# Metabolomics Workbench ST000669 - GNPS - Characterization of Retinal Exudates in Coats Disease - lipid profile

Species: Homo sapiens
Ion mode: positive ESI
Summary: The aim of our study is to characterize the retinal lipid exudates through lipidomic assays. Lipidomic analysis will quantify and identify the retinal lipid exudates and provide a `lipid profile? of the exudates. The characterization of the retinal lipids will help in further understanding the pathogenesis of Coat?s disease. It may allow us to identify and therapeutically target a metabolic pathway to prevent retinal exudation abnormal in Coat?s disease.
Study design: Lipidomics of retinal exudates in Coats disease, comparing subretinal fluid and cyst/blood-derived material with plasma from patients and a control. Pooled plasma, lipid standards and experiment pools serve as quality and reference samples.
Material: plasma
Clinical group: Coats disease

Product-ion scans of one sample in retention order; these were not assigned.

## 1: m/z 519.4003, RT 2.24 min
239.1475	2
239.1617	2
239.1803	2
263.2369	2
263.2619	2
295.2025	5
301.2099	4
313.2050	7
331.2891	3
347.2931	6
355.2256	3
355.2565	1
377.0868	1
378.1001	2
400.2820	1
459.1986	25
460.2497	10
501.3878	3
501.4047	4
502.2383	4
502.3948	3
519.3992	100

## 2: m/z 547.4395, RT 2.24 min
59.0626	97
119.0903	5
133.0670	9
146.9822	29
184.0751	9
342.3069	24
364.2940	4
433.3341	5
443.3155	5
487.2848	43
487.3172	16
488.2848	70
511.3107	8
529.3274	24
529.4280	27
530.2629	10
547.4321	100

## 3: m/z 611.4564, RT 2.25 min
277.2194	2
279.2292	12
280.2343	13
295.1942	99
296.1997	4
296.2266	2
313.2047	33
331.2172	4
355.2100	3
355.2236	10
403.3560	6
404.3613	8
436.3513	3
462.3588	4
510.3499	6
551.2869	2
551.4320	100
558.4614	22
569.4470	5
576.4677	34
593.4533	4
594.4809	33

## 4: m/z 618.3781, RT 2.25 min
88.1125	23
337.2333	1
338.2413	2
339.2469	2
340.2578	2
531.2719	1
618.3770	100

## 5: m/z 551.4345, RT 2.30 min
119.0860	21
120.0890	13
121.0902	2
133.0627	4
134.0674	2
136.0820	2
238.1722	3
264.1335	3
266.1371	2
295.1931	27
309.1304	3
313.2037	9
399.2029	2
400.2090	4
413.1829	2
414.1973	2
509.2464	2
533.2944	4
534.2856	100
551.4301	32

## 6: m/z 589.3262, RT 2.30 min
59.0623	14
531.2778	1
589.3268	100

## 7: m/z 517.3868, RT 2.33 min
104.1128	1
223.0477	1
237.1462	15
239.1620	10
295.1902	2
296.2015	1
297.1253	1
301.2157	6
303.2230	3
321.2406	1
323.2265	1
328.2694	2
353.2599	1
355.2812	2
369.1739	1
405.1280	2
457.2941	1
458.2697	1
458.2943	4
461.1899	4
499.3725	1
517.3840	100

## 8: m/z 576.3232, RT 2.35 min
88.1132	15
119.0851	14
133.0647	3
133.0840	1
135.0805	1
199.1098	1
235.1450	1
263.1271	6
307.1218	2
397.1992	5
410.1935	1
412.1768	1
454.1851	1
461.3562	1
516.3510	1
520.3201	1
531.2736	30
540.4471	1
541.3974	1
558.4586	8
559.4028	1
576.3260	100

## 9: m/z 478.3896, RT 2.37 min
88.1123	100
255.2217	3
297.1992	3
301.1331	12
322.2171	6
369.0164	3
377.1921	19
418.1737	7
460.1883	14
461.3698	18
478.3950	83

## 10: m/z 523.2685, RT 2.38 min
59.0629	18
104.1060	4
184.0731	26
185.0765	8
327.2043	3
331.1323	3
345.2825	3
403.2131	100
419.3174	3
421.1860	6
421.2180	7
421.2351	6
427.2765	4
438.1902	4
463.1974	3
463.2197	28
481.2186	3
481.2427	11
505.3489	21
505.4156	18
505.4272	5
523.2701	46

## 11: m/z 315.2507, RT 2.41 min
59.0601	38
81.0799	22
86.0982	58
134.9420	29
149.0618	10
153.1299	10
194.9562	46
194.9753	46
256.2590	13
256.2771	79
280.2084	14
280.2343	80
280.2734	28
298.2879	100

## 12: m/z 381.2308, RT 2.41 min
320.2012	3
321.2109	100
322.2186	2
339.2222	16
381.2291	6

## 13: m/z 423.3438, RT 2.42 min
273.1634	2
282.1634	11
321.2133	12
322.2136	55
339.2175	7
340.2218	8
363.2834	2
381.2276	3
382.2329	15
405.2249	3
405.3726	3
423.3418	100

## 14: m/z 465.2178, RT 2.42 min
119.0815	3
119.0879	5
143.0875	2
220.1239	46
223.1451	21
225.0674	9
234.1410	12
235.1487	92
237.1684	29
281.1114	11
299.1128	10
313.1280	11
313.1455	3
321.2136	7
331.1448	100
361.2002	36
403.2207	7
405.2163	3
430.3414	5

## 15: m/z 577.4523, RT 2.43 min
59.0663	3
121.0956	3
137.1346	3
139.1126	9
163.1503	2
185.1199	2
321.2101	100
337.2383	4
339.2203	21
375.3662	9
391.3537	6
391.3686	5
433.3506	5
435.3544	8
517.2291	5
523.4388	14
523.4529	4
532.2803	9
541.4572	17
559.4581	18
559.4792	34
575.6318	13

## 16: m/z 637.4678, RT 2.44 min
184.0744	7
295.1962	4
321.2099	100
322.2174	3
337.0244	7
339.2192	17
381.2246	7
381.2455	8
393.0847	6
462.1923	3
521.2695	5
525.1777	6
577.4052	3
577.4540	67
581.2363	25
595.4602	3
620.3516	4

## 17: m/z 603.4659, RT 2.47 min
321.2094	100
323.2892	3
339.2191	14
339.2311	4
395.1783	5
437.1870	2
543.1788	5
603.4625	93

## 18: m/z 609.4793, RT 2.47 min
184.0731	14
185.0784	5
280.2351	4
321.2066	5
327.2270	100
489.3420	3
507.3315	9
574.4322	6
592.3387	6

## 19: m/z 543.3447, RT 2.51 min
104.1069	7
133.0843	1
134.0883	1
153.0674	2
162.9475	2
184.0748	6
245.1490	3
265.1827	1
319.2108	7
329.2038	2
330.2037	9
341.2999	4
395.1591	1
395.1819	19
413.1769	3
419.1873	2
459.2168	2
483.2024	21
506.3678	16
513.8059	1
520.2709	2
543.3473	100

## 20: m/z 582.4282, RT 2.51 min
184.0716	14
337.0197	2
393.0845	6
459.2184	3
470.1143	6
481.2341	3
506.3567	18
524.3414	10
524.3723	100
526.1885	21
529.4180	4
547.4459	2
564.4572	4

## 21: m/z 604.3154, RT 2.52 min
74.0969	1
321.2092	5
322.2072	2
322.2211	6
349.2381	1
487.2693	5
531.2657	1
546.3592	11
569.4476	1
604.3150	100

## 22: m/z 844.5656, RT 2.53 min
104.1057	2
337.0223	5
393.0759	6
447.2255	1
469.1196	4
469.1307	3
477.2360	2
506.2920	3
525.1733	16
525.1973	2
562.3038	2
562.3192	9
581.1960	2
581.2457	35
637.2813	6
637.3048	6
637.3217	4
659.2822	3
703.4448	3
844.5717	100

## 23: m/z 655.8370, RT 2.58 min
337.0246	4
393.0859	3
394.0917	2
525.1813	5
526.1833	12
581.2419	10
582.2471	46
583.2515	4
637.3049	5
638.3095	100
639.3143	11
640.3143	2

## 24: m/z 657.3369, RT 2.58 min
525.1789	3
527.1855	4
528.1868	5
581.2446	8
582.2473	5
583.2493	10
584.2516	30
637.3055	21
638.3098	19
639.3132	6
640.3148	100
654.3323	2
655.3350	2

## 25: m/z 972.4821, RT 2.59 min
581.2430	14
637.3044	100
638.3030	4
654.3326	28
972.4830	24

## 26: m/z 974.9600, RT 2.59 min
525.1840	2
581.2422	13
582.2508	2
637.3036	100
638.3078	13
639.3125	10
640.3120	6
641.3133	3
654.3312	17
655.3322	2
659.2880	58
966.4186	2
966.4544	4
974.9619	76

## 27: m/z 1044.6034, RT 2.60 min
195.1224	3
391.2835	6
391.3424	6
408.3678	14
581.2425	9
637.3054	100
654.3321	41
1044.6066	20

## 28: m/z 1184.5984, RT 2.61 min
119.0853	3
397.2019	5
411.1843	3
531.2748	100
548.3020	12
637.3050	6
654.3352	2
1184.5985	42

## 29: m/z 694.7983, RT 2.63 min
59.0624	25
147.1146	2
184.0720	3
337.0194	2
355.2102	2
393.0852	2
525.1802	8
579.5342	31
581.2427	46
634.3972	2
634.4344	9
634.4610	3
637.3060	89
656.2833	32
665.2839	9
686.2957	47
686.8114	2
694.8080	100

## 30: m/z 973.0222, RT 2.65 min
525.1804	2
581.2433	16
582.2469	7
637.3048	100
638.3097	52
639.3126	2
654.3317	28
655.3354	15
